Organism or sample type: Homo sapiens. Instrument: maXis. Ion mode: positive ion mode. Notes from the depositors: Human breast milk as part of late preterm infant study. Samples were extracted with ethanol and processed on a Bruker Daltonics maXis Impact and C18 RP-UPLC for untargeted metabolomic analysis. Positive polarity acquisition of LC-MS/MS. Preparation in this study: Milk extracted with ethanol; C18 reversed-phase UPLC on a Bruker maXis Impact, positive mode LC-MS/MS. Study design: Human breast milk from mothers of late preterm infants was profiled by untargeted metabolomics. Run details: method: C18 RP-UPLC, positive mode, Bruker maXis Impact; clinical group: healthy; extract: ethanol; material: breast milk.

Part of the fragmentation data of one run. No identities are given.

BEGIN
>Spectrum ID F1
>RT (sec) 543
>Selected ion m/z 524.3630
# m/z (Th),INTENSITY
524.359,100
381.334,4
END

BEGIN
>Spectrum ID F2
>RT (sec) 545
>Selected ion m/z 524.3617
# m/z (Th),INTENSITY
524.359,100
522.598,8
381.328,7
365.117,4
END

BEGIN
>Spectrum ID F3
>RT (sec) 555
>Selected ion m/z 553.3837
# m/z (Th),INTENSITY
553.382,100
551.634,6
550.625,14
END

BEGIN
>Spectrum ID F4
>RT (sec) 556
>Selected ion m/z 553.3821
# m/z (Th),INTENSITY
553.382,100
551.635,4
550.630,8
END

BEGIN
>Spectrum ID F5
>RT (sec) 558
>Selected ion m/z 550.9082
# m/z (Th),INTENSITY
493.999,95
184.888,100
END

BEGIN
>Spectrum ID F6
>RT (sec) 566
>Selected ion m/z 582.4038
# m/z (Th),INTENSITY
582.404,100
END

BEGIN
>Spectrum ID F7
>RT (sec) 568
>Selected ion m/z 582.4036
# m/z (Th),INTENSITY
582.404,100
558.019,1
END

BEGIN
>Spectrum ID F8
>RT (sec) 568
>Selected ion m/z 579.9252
# m/z (Th),INTENSITY
268.297,82
173.155,81
115.111,100
END

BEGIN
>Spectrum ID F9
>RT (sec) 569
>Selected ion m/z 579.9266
# m/z (Th),INTENSITY
173.152,71
115.109,100
END

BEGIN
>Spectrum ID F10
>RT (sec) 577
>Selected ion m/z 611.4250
# m/z (Th),INTENSITY
611.853,2
611.424,100
END

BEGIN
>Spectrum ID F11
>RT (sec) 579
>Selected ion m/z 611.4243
# m/z (Th),INTENSITY
611.424,100
173.156,1
END

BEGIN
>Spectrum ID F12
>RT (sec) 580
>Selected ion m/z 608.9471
# m/z (Th),INTENSITY
173.153,72
115.113,100
END

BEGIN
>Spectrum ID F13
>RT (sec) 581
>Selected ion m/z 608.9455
# m/z (Th),INTENSITY
173.150,100
END

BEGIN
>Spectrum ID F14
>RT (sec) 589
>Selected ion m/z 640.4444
# m/z (Th),INTENSITY
640.445,100
END

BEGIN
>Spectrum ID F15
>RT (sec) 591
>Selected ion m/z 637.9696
# m/z (Th),INTENSITY
268.301,64
115.111,100
END

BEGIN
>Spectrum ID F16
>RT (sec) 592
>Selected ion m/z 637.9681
# m/z (Th),INTENSITY
268.298,100
173.157,52
END

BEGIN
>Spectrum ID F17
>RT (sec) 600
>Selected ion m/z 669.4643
# m/z (Th),INTENSITY
669.875,4
669.466,100
END

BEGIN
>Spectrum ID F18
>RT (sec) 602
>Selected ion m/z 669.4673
# m/z (Th),INTENSITY
669.466,100
173.153,1
END

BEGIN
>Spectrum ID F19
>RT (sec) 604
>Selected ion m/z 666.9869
# m/z (Th),INTENSITY
173.154,100
END

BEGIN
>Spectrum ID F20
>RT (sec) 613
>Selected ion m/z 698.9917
# m/z (Th),INTENSITY
698.988,100
697.465,3
365.105,4
337.276,4
END

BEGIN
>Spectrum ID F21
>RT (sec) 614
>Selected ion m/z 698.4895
# m/z (Th),INTENSITY
698.487,100
365.099,2
END

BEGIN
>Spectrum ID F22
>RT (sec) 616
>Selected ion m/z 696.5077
# m/z (Th),INTENSITY
115.109,100
END

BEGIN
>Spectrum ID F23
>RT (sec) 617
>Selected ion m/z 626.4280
# m/z (Th),INTENSITY
626.431,21
624.033,29
623.032,100
622.026,5
559.020,5
541.011,10
END

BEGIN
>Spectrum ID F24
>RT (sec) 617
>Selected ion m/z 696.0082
# m/z (Th),INTENSITY
173.155,100
115.112,44
END

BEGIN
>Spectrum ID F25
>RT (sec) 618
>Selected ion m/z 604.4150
# m/z (Th),INTENSITY
604.417,100
601.465,3
365.108,3
268.304,3
END

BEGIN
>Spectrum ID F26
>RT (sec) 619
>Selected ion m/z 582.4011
# m/z (Th),INTENSITY
582.403,100
558.016,2
166.087,3
END

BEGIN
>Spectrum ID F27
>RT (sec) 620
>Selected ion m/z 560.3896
# m/z (Th),INTENSITY
560.389,100
177.112,2
END

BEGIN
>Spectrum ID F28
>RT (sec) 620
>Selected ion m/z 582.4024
# m/z (Th),INTENSITY
582.400,100
558.009,7
END

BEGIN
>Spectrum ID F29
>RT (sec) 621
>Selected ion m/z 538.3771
# m/z (Th),INTENSITY
538.377,100
471.795,3
381.801,4
336.804,4
282.278,5
263.257,3
262.255,3
133.090,3
END

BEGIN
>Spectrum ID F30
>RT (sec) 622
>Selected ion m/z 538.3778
# m/z (Th),INTENSITY
538.375,100
471.794,3
426.795,5
408.797,4
381.801,6
336.805,4
283.283,3
282.289,4
203.054,3
END

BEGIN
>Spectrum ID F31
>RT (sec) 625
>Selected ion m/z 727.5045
# m/z (Th),INTENSITY
727.510,100
727.396,3
END

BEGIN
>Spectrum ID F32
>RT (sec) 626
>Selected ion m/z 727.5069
# m/z (Th),INTENSITY
727.507,100
727.420,2
END

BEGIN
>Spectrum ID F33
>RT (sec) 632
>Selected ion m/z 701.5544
# m/z (Th),INTENSITY
701.554,100
END

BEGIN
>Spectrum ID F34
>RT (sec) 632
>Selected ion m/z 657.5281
# m/z (Th),INTENSITY
657.527,100
657.341,1
END

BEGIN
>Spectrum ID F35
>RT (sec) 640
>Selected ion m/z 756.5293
# m/z (Th),INTENSITY
756.527,100
173.153,3
END

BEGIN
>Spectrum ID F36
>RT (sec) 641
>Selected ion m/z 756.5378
# m/z (Th),INTENSITY
756.530,100
173.153,5
END

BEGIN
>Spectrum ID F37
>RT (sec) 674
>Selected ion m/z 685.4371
# m/z (Th),INTENSITY
685.437,100
683.466,3
496.266,2
END

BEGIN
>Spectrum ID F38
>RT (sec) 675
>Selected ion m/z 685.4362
# m/z (Th),INTENSITY
685.435,100
END

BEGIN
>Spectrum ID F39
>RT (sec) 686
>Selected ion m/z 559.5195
# m/z (Th),INTENSITY
559.517,100
559.399,2
END

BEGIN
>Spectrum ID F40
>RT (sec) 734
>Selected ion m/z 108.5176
# m/z (Th),INTENSITY
102.953,32
101.949,75
100.947,17
99.948,100
97.009,60
92.950,21
90.946,22
88.005,40
72.939,36
57.937,95
END
